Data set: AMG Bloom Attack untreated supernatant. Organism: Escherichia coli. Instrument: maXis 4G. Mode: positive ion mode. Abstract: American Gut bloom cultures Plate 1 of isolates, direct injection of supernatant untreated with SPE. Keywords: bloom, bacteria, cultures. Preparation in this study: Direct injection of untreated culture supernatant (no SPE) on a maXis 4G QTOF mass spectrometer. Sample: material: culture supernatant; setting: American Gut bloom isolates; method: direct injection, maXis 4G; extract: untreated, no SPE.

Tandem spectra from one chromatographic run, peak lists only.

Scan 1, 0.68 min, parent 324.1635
m/z 112.0860/133, 164.0920/254, 178.0903/104, 183.1264/70, 183.1501/233, 195.0768/116, 200.1517/249, 201.0847/84, 210.0898/999, 211.0862/61, 213.0894/148, 229.1556/298, 255.1110/87, 269.1609/341, 272.1360/809, 273.1399/62, 292.1649/551, 301.1612/218

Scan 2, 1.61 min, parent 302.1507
m/z 84.0808/395, 86.0960/919, 98.0586/183, 110.0728/268, 119.0487/203, 129.1068/174, 130.0645/498, 136.0741/304, 158.1192/312, 169.0728/292, 188.0630/454, 189.1208/236, 199.1720/253, 205.0975/295, 227.1796/292, 261.1230/902, 284.1000/419, 302.1466/999

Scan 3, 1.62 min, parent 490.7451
m/z 84.0445/29, 84.0798/45, 110.0700/86, 116.0697/85, 129.1022/66, 182.0452/60, 217.1325/31, 229.1550/251, 230.1588/30, 244.1290/61, 245.1288/44, 261.1228/32, 263.0710/39, 341.1830/37, 360.6877/999, 361.1889/385, 361.6909/83, 488.2533/37

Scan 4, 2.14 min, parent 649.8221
m/z 110.0706/97, 193.1079/100, 217.1194/358, 221.1049/233, 235.1204/155, 266.1248/90, 285.1029/222, 314.1727/999, 315.1760/188, 349.1633/108, 363.1790/139, 413.1630/132, 493.2391/212, 493.7417/139, 541.7670/150, 542.2683/115, 617.8233/90, 649.8219/853

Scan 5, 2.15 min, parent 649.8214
m/z 110.0705/73, 193.1106/57, 217.1192/280, 221.1044/137, 235.1194/89, 285.1024/150, 310.1447/56, 314.1727/999, 315.1764/154, 349.1645/80, 363.1821/72, 388.1697/83, 413.1622/116, 493.2399/201, 493.7399/104, 541.7643/145, 542.2678/72, 649.8207/760

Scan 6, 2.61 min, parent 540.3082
m/z 86.0962/197, 126.0545/45, 141.1013/69, 155.1174/106, 183.1130/52, 183.1492/105, 195.1133/56, 200.1398/575, 201.1422/55, 211.1444/100, 215.1390/999, 216.1425/117, 228.1357/195, 308.1976/81, 316.1865/83, 409.2425/55, 417.7406/102, 418.2418/51

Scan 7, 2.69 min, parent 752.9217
m/z 199.1076/335, 215.1397/999, 217.1343/346, 226.1192/347, 227.1035/357, 229.1191/206, 229.1556/237, 316.1859/158, 340.1625/358, 344.1823/650, 453.2450/247, 530.2975/162, 588.3029/572, 635.3484/163, 653.3619/642, 654.3633/223, 749.3397/175, 751.3672/194

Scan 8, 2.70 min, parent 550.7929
m/z 120.0803/67, 127.0862/77, 133.0603/39, 136.0757/301, 155.0815/233, 183.1499/121, 213.0880/108, 217.1335/149, 230.1140/999, 231.1171/109, 235.1453/140, 245.1288/94, 252.1356/51, 263.1392/108, 326.2092/41, 337.2227/120, 360.1933/44, 365.2193/173

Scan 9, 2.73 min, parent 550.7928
m/z 120.0807/46, 127.0863/53, 133.0610/40, 136.0759/275, 155.0817/172, 183.1495/95, 213.0879/86, 217.1337/124, 230.1138/999, 231.1170/121, 235.1449/170, 240.1702/36, 245.1294/81, 263.1400/98, 337.2239/117, 360.1932/44, 365.2189/177, 366.2216/40

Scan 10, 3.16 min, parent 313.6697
m/z 86.0954/190, 116.0708/766, 118.0406/47, 120.0820/76, 136.0516/46, 160.0517/70, 166.0893/45, 178.0613/792, 179.0650/83, 183.1488/143, 188.0461/92, 206.0561/466, 207.0574/58, 255.1284/43, 273.1361/999, 274.1371/168, 301.1273/597, 302.1329/108

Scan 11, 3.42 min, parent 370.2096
m/z 86.0965/226, 116.0695/57, 132.0990/76, 160.0496/109, 178.0378/58, 178.0609/428, 179.0659/47, 183.1504/150, 206.0560/313, 211.1456/141, 212.1470/59, 229.1544/999, 230.1588/119, 255.1282/72, 273.1339/963, 274.1360/272, 301.1285/875, 302.1302/123

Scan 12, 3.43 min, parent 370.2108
m/z 86.0941/105, 132.0987/69, 160.0520/101, 161.0568/73, 178.0604/621, 179.0609/53, 183.1483/275, 188.0466/90, 206.0561/402, 207.0659/70, 211.1434/79, 229.1547/741, 230.1568/121, 231.1647/52, 273.1351/999, 274.1397/246, 301.1282/641, 302.1341/179

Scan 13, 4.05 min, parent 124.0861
m/z 83.0575/19, 95.0483/34, 104.0573/26, 106.0307/66, 106.0734/205, 106.1456/22, 124.0871/999

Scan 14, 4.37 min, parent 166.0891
m/z 79.0499/43, 84.9630/70, 95.0468/30, 107.0757/34, 120.0815/999, 121.0799/129, 121.0980/52, 124.0888/287, 125.0657/48, 125.0878/97, 125.9808/109, 131.0480/63, 136.0992/52, 148.0794/38, 149.9305/43, 152.0801/39, 153.0038/50, 166.0904/491

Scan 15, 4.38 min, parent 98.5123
m/z 86.0061/72, 87.0042/999, 96.0089/370, 97.0104/126

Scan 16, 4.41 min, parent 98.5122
m/z 87.0062/816, 88.0069/98, 96.0100/999

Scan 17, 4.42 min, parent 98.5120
m/z 87.0031/999, 95.0119/234, 96.0084/632

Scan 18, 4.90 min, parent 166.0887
m/z 84.9472/45, 84.9636/41, 91.0533/46, 93.0675/56, 102.9709/77, 103.0511/97, 120.0813/999, 121.0893/64, 124.0853/376, 125.9834/50, 131.0496/43, 136.0992/66, 139.1137/39, 148.0565/41, 149.0471/41, 149.0864/46, 149.1058/52, 166.0904/339

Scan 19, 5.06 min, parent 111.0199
m/z 79.9916/121, 87.0046/313, 88.0052/498, 88.9994/115, 96.0111/217, 97.0091/999, 98.0072/479, 98.0514/115, 100.0153/115, 100.0811/57, 102.9540/61, 106.0153/625, 107.0065/131

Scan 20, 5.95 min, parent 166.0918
m/z 84.0629/70, 84.9572/131, 85.0449/107, 120.0805/999, 121.0814/137, 124.0848/580, 125.0783/77, 129.1018/87, 137.1062/57, 139.0854/94, 143.9773/90, 148.0605/74, 149.0822/80, 151.0862/64, 166.0895/359

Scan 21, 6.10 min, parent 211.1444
m/z 86.0875/76, 98.0615/45, 114.0908/59, 127.0835/47, 137.0561/45, 138.0923/35, 138.1300/41, 154.0701/37, 167.1230/35, 168.0757/49, 169.9515/41, 170.1926/37, 183.1492/125, 211.1470/999

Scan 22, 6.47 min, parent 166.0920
m/z 84.0445/42, 107.0650/79, 120.0805/999, 121.0862/205, 124.0868/620, 125.0644/112, 149.0733/60, 149.9867/46, 166.0940/534

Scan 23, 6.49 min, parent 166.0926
m/z 95.0588/31, 103.0557/66, 110.0729/84, 120.0569/58, 120.0803/999, 121.0798/64, 124.0875/839, 125.0723/56, 125.0886/51, 149.0594/46

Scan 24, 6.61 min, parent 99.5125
m/z 77.2244/38, 79.7356/38, 88.0057/116, 97.0096/999, 97.5130/113, 99.5104/44

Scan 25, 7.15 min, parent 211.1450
m/z 86.0969/340, 97.0641/57, 114.0945/62, 126.0766/55, 138.1292/47, 150.0699/47, 151.0691/79, 154.0689/84, 167.1460/50, 168.0800/79, 169.0795/64, 170.0752/50, 170.1925/57, 183.1441/94, 193.0676/62, 193.0985/40, 194.1111/62, 211.1421/999

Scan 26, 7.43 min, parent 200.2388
m/z 97.1015/89, 153.9575/93, 160.0682/101, 160.1022/81, 177.9589/48, 179.9599/97, 200.2395/999

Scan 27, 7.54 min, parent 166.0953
m/z 82.0634/28, 107.0633/27, 120.0815/615, 121.0825/67, 124.0859/313, 125.0904/61, 126.0659/25, 131.0518/27, 148.0867/28, 166.0959/999

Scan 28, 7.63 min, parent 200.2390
m/z 93.0451/69, 138.0921/76, 140.1053/90, 147.0985/97, 153.0614/55, 156.0986/62, 169.9449/66, 174.0608/38, 176.9888/38, 181.0636/87, 200.2391/999

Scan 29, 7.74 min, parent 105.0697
m/z 79.0542/102, 103.0485/131, 105.0696/999

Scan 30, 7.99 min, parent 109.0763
m/z 82.0648/93, 100.5099/107, 106.0163/93, 109.0746/999

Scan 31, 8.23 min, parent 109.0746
m/z 97.0070/110, 109.0745/999

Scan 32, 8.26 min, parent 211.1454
m/z 86.0960/676, 114.0861/852, 114.0995/529, 127.0796/764, 136.1061/617, 165.0560/999, 167.0591/910, 168.0682/764, 177.0982/646, 183.1484/764, 184.1015/323

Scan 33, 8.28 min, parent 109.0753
m/z 108.0533/47, 108.0792/160, 108.5155/59, 109.0754/999

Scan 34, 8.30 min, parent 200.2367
m/z 93.0544/105, 139.0852/89, 140.0875/125, 147.0898/61, 157.0745/65, 200.2346/999

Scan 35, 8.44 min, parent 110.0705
m/z 97.0163/80, 99.0509/61, 106.0031/80, 110.0713/999

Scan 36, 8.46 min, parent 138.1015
m/z 93.0772/66, 105.0734/69, 109.0686/82, 110.0675/84, 111.0663/63, 121.0611/71, 138.1033/999

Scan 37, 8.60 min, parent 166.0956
m/z 83.0608/19, 84.0468/23, 103.0669/33, 120.0814/671, 121.0498/36, 121.0773/27, 124.0875/915, 125.0804/69, 127.0919/19, 131.0545/19, 138.1173/21, 148.0882/99, 149.0707/32, 150.0798/23, 166.0974/999

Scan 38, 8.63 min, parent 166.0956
m/z 83.0619/33, 97.0732/18, 103.0503/20, 107.0577/72, 120.0798/501, 121.0806/76, 123.0918/114, 124.0432/23, 124.0868/721, 125.0465/21, 125.0723/61, 125.0900/116, 132.0571/29, 137.0673/27, 137.1059/18, 148.0933/18, 149.0742/53, 166.0976/999

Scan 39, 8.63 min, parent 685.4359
m/z 81.0299/28, 81.0737/37, 86.0952/28, 95.0512/26, 99.0802/36, 123.1205/27, 124.0170/33, 125.1022/26, 175.1270/33, 219.2139/28, 233.1668/33, 496.2557/89, 496.8286/33, 547.3432/34, 547.4719/134, 549.4838/155, 550.4997/51, 685.4388/999

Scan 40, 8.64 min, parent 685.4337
m/z 110.0718/19, 120.9666/22, 123.1150/23, 230.1198/33, 280.2546/19, 294.2117/22, 311.2673/23, 327.0343/19, 441.2046/28, 455.2905/20, 496.2681/27, 547.4776/118, 548.4785/63, 549.4929/108, 608.3881/25, 665.4934/42, 682.6777/23, 685.4341/999

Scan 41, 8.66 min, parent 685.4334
m/z 80.0633/12, 85.1028/12, 95.0872/22, 135.1149/12, 164.0109/13, 175.1295/24, 230.1055/15, 237.2155/21, 255.0748/14, 280.2605/13, 547.4761/115, 548.4744/43, 549.4890/145, 550.4771/27, 609.4002/24, 615.5379/13, 665.4742/15, 685.4340/999

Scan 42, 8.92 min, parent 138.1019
m/z 80.9470/57, 83.0575/48, 95.0522/51, 110.0803/62, 121.0641/170, 121.0826/73, 138.1011/999

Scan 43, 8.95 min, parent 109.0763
m/z 108.0677/56, 108.0822/100, 109.0556/56, 109.0764/999

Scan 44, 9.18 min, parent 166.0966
m/z 82.0211/19, 83.0612/27, 103.0546/25, 107.0617/67, 111.0943/24, 120.0794/535, 121.0816/49, 123.0834/53, 124.0875/660, 125.0727/81, 125.1065/20, 131.0537/20, 141.0644/20, 147.0540/25, 148.0872/67, 149.0724/45, 150.0536/22, 166.0984/999

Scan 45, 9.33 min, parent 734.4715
m/z 124.9412/44, 142.9500/39, 167.9793/54, 185.9904/35, 226.0252/38, 299.1956/31, 301.2097/63, 413.2095/55, 415.2203/51, 435.1813/45, 437.2198/44, 478.2316/59, 549.4864/106, 563.5046/64, 590.5245/35, 591.5303/38, 592.5330/44, 734.4719/999

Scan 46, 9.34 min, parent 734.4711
m/z 97.0983/42, 124.9371/44, 167.9799/193, 185.9904/102, 301.2156/41, 413.2054/109, 415.2267/66, 435.1880/45, 437.2078/85, 478.2213/61, 549.4782/60, 563.5082/52, 564.5068/42, 590.5186/58, 591.5057/35, 593.5259/34, 691.4288/74, 734.4681/999

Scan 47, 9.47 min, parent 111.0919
m/z 97.0100/330, 111.0922/999

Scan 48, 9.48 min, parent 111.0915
m/z 97.0090/45, 111.0920/999

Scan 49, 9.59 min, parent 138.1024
m/z 121.0664/188, 122.0706/51, 123.0194/84, 138.1049/999

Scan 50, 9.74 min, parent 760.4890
m/z 124.9381/129, 167.9797/94, 168.9842/61, 176.9875/60, 185.9901/177, 195.0024/151, 299.1967/69, 327.2270/89, 413.2021/117, 435.1873/79, 441.2336/129, 463.2182/103, 575.5005/67, 717.4391/81, 757.5103/267, 758.0160/142, 758.4984/69, 760.4908/999

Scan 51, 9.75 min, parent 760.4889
m/z 124.9382/142, 167.9827/99, 185.9920/72, 195.0083/96, 299.1985/64, 300.1941/46, 327.2214/80, 413.2084/86, 435.1833/51, 463.2113/70, 478.2292/55, 717.4449/40, 757.0089/34, 757.0447/40, 757.5097/179, 758.0206/67, 758.5026/55, 760.4893/999

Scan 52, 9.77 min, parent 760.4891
m/z 124.9352/66, 167.9796/143, 185.9902/95, 195.0063/42, 327.2297/81, 413.2086/100, 435.1885/55, 441.2446/65, 463.2240/61, 478.2274/67, 479.2395/54, 575.5045/50, 757.4216/60, 757.5186/150, 758.0150/177, 758.5006/60, 758.5342/53, 760.4880/999

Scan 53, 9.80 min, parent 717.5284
m/z 81.0702/65, 95.0846/34, 97.1019/32, 109.1010/25, 120.9667/30, 135.1182/68, 164.0112/53, 280.2663/34, 308.2975/28, 454.2822/21, 575.5042/999, 576.4525/38, 576.5117/450, 577.5133/213, 578.5222/89, 670.4554/23, 714.5004/155, 715.5010/41

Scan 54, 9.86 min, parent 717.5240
m/z 81.0686/25, 83.0847/27, 95.0863/43, 97.1011/54, 121.0999/39, 123.1169/25, 164.0094/38, 219.2091/22, 280.2643/32, 308.3035/22, 311.2613/23, 575.5035/999, 576.5076/350, 577.5178/226, 578.5205/58, 713.4979/29, 714.4990/100, 717.5234/40

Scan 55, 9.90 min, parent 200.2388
m/z 84.0788/35, 133.9732/35, 138.1167/24, 165.0433/30, 172.0972/42, 187.9723/42, 200.2398/999

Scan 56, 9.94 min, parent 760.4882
m/z 81.0692/64, 124.9378/106, 167.9800/104, 185.9904/50, 195.0042/78, 299.1933/61, 327.2332/104, 413.2129/57, 435.1904/90, 441.2357/111, 463.2188/59, 478.2308/80, 563.5034/53, 756.5015/66, 757.5040/191, 758.0142/71, 758.5070/115, 760.4887/999

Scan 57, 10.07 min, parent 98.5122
m/z 77.9981/111, 86.0058/32, 87.0044/999, 87.8667/22, 88.0059/101, 90.9489/99, 95.0146/25, 96.0092/891, 97.0102/268

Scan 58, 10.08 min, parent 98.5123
m/z 77.9992/94, 86.0066/47, 87.0043/999, 88.0048/74, 90.9445/58, 95.0113/53, 96.0097/990, 97.0094/455

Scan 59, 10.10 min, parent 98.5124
m/z 78.0015/43, 87.0040/999, 88.0054/97, 88.0262/22, 89.0025/42, 90.9471/37, 95.0104/42, 96.0095/893, 97.0097/254

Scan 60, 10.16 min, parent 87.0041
m/z 76.9972/139, 84.9626/349, 87.0050/999
